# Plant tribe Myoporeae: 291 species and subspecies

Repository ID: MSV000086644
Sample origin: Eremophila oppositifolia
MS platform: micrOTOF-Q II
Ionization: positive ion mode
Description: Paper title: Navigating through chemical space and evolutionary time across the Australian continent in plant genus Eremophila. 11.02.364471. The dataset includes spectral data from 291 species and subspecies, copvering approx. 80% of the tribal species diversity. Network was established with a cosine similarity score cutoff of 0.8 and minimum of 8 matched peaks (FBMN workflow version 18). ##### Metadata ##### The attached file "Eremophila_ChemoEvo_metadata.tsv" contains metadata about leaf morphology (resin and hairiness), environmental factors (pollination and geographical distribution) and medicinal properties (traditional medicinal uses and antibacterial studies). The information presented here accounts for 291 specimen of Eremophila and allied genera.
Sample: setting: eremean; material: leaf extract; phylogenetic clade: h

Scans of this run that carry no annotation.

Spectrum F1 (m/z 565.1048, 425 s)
85.0317:6 87.0076:6 105.0169:7 109.0284:11 127.0374:31 145.0477:6 159.0344:7 163.0469:6 177.0551:11 219.1323:5 231.0511:11 317.0656:100 318.0748:18 319.0742:8

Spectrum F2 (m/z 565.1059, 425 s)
85.0281:6 109.0244:8 127.0355:18 147.0352:3 159.0303:6 160.0270:4 163.0525:4 177.0532:9 231.0507:10 317.0675:100 318.0724:17 319.0714:4 411.1381:4

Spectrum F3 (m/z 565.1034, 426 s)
85.0263:10 95.0837:4 97.0348:3 105.0192:6 109.0286:9 127.0385:13 145.0571:9 159.0304:7 163.0369:6 177.0548:9 231.0623:5 311.1411:4 317.0642:100 318.0686:22

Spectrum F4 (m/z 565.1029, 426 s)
85.0275:12 98.0286:4 105.0194:5 109.0260:6 127.0438:9 129.0255:3 145.0531:5 147.0236:4 159.0304:7 177.0553:9 231.0612:5 317.0647:100 318.0699:18 319.0794:5

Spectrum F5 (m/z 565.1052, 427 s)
81.0435:3 85.0268:9 99.0421:3 105.0194:3 109.0271:8 127.0399:19 129.0479:3 145.0474:7 159.0239:10 177.0499:6 231.0444:6 317.0670:100 318.0697:21 319.0742:4

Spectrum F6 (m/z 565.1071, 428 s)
73.0274:3 81.0316:4 85.0252:6 97.0277:5 99.0480:5 105.0173:7 109.0268:10 127.0388:13 145.0505:6 159.0296:7 177.0531:8 317.0657:100 318.0707:12 326.1845:3

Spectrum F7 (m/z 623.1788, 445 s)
85.0310:7 129.0603:3 147.0593:4 167.0738:3 177.0534:7 315.0858:100 316.0936:27 317.0905:6 427.3597:3 477.1372:51 478.1423:19 479.1664:4

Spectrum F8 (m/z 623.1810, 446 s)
71.0503:2 85.0264:3 129.0535:5 131.0543:2 315.0865:100 316.0892:14 317.1055:3 477.1361:56 478.1396:19 479.1661:6

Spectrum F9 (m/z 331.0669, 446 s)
71.0113:9 103.0545:18 107.0852:9 109.0663:7 119.0507:9 131.0492:100 132.0507:10 133.1039:10 161.1241:7 175.1142:8 189.1651:12 217.1597:15 235.1696:64 236.1767:8

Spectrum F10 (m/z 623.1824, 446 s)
85.0271:6 129.0554:4 177.0533:3 315.0869:100 316.0905:22 477.1366:64 478.1396:14 479.1528:3 479.2115:2 623.1821:4

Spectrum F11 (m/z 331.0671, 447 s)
71.0119:9 81.0685:7 103.0565:15 109.0657:8 131.0493:100 132.0565:14 133.0993:10 147.1174:10 165.0603:8 175.1432:8 189.1613:14 217.1520:14 235.1689:58 236.1754:15

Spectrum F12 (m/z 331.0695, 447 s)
71.0187:8 81.0724:6 103.0547:14 119.0890:6 131.0486:100 132.0513:7 137.0567:10 165.0564:5 175.1467:5 189.1660:8 217.1600:7 235.1691:35 267.2040:5 270.0639:5
